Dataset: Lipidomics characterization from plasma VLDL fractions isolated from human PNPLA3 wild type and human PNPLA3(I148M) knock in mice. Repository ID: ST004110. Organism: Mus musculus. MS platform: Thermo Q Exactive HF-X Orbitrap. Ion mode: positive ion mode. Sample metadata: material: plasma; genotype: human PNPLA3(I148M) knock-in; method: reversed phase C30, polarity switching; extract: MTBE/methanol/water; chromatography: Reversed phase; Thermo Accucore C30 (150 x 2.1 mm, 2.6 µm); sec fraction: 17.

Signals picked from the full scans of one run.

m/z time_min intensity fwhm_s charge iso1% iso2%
212.139 22.44 1.9e5 14 - - -
577.513 22.44 1.9e5 8 - - -
213.086 22.44 1.8e5 11 - - -
263.082 22.44 1.7e5 18 - - -
385.293 22.44 1.5e5 14 - - -
496.385 22.44 1.4e5 9 - - -
703.690 22.46 2.2e5 28 - - -
430.364 22.46 2.2e5 85 - - -
669.629 22.47 1.9e5 24 - - -
295.213 22.47 1.8e5 62 - - -
466.377 22.47 1.7e5 15 - - -
331.209 22.47 1.6e5 22 - - -
224.919 22.47 1.6e5 17 - - -
271.176 22.47 1.6e5 44 - - -
785.823 22.47 1.6e5 19 - - -
227.100 22.49 3.9e5 85 - - -
914.856 22.49 3.0e5 5 1 71 -
373.183 22.49 2.1e5 23 - - -
341.157 22.49 1.7e5 17 - - -
1013.997 22.49 1.7e5 5 - - -
261.196 22.49 1.6e5 8 - - -
518.260 22.49 1.6e5 16 - - -
1044.032 22.49 1.6e5 7 - - -
248.112 22.49 1.3e5 11 - - -
956.866 22.50 3.2e5 5 1 57 -
977.887 22.50 3.0e5 5 - - -
295.249 22.50 1.8e5 17 - - -
857.882 22.50 1.7e5 6 - - -
432.280 22.50 1.5e5 7 - - -
245.136 22.50 1.5e5 6 - - -
374.303 22.52 4.5e5 86 - - -
911.807 22.52 3.4e5 6 - - -
791.690 22.52 2.1e5 36 - - -
240.108 22.52 2.0e5 4 - - -
750.754 22.52 2.0e5 13 - - -
323.145 22.52 1.8e5 22 - - -
297.167 22.52 1.6e5 10 - - -
1077.162 22.53 2.0e5 31 - - -
278.160 22.53 1.8e5 36 - - -
325.198 22.53 1.5e5 9 - - -
1096.110 22.53 1.5e5 7 - - -
994.074 22.55 3.0e5 44 - - -
499.404 22.55 1.3e5 11 - - -
345.189 22.56 2.1e5 12 - - -
769.693 22.56 2.0e5 35 - - -
647.627 22.56 2.0e5 21 - - -
221.176 22.56 1.9e5 9 - - -
605.601 22.56 1.5e5 15 - - -
207.149 22.56 1.3e5 6 - - -
406.329 22.57 4.2e5 63 - - -
751.633 22.57 2.1e5 49 - - -
757.693 22.57 2.1e5 10 - - -
325.162 22.57 2.0e5 64 - - -
365.192 22.57 1.7e5 11 - - -
381.150 22.59 3.4e5 212 - - -
787.689 22.59 2.0e5 18 - - -
329.194 22.59 1.8e5 60 - - -
212.176 22.59 1.7e5 13 - - -
415.303 22.59 1.7e5 9 - - -
267.144 22.59 1.7e5 6 - - -
674.701 22.59 1.7e5 23 - - -
524.368 22.59 1.6e5 10 - - -
806.815 22.59 1.5e5 11 - - -
257.136 22.59 1.5e5 9 - - -
785.689 22.61 3.7e5 232 - - -
966.042 22.61 3.2e5 37 - - -
301.162 22.61 1.6e5 8 - - -
217.120 22.61 1.4e5 11 - - -
329.005 22.61 1.4e5 5 - - -
222.135 22.61 1.2e5 5 - - -
946.880 22.62 2.9e5 10 1 70 -
320.256 22.62 1.7e5 19 - - -
829.849 22.62 1.7e5 10 - - -
593.569 22.62 1.7e5 21 - - -
220.106 22.62 1.5e5 8 - - -
437.194 22.63 2.5e5 56 - - -
340.332 22.63 2.0e5 63 - - -
221.101 22.63 1.9e5 12 - - -
941.871 22.63 1.8e5 4 - - -
740.702 22.63 1.7e5 12 - - -
951.872 22.63 1.7e5 4 - - -
240.108 22.63 1.4e5 6 - - -
216.159 22.63 1.3e5 9 - - -
226.099 22.65 3.0e5 88 - - -
875.755 22.65 2.2e5 6 - - -
265.127 22.65 2.0e5 35 - - -
343.246 22.65 1.8e5 11 - - -
357.152 22.65 1.8e5 6 - - -
1068.078 22.65 1.5e5 21 - - -
1182.185 22.65 1.5e5 6 - - -
1100.094 22.65 1.4e5 23 - - -
207.085 22.66 3.1e5 82 - - -
775.696 22.66 1.4e5 7 - - -
466.376 22.66 1.3e5 9 - - -
1071.939 22.68 1.7e5 26 - - -
921.869 22.69 3.8e5 10 - - -
942.885 22.69 3.2e5 5 1 60 -
791.690 22.71 2.3e5 50 - - -
750.753 22.71 1.7e5 8 - - -
914.854 22.72 2.7e5 3 - - -
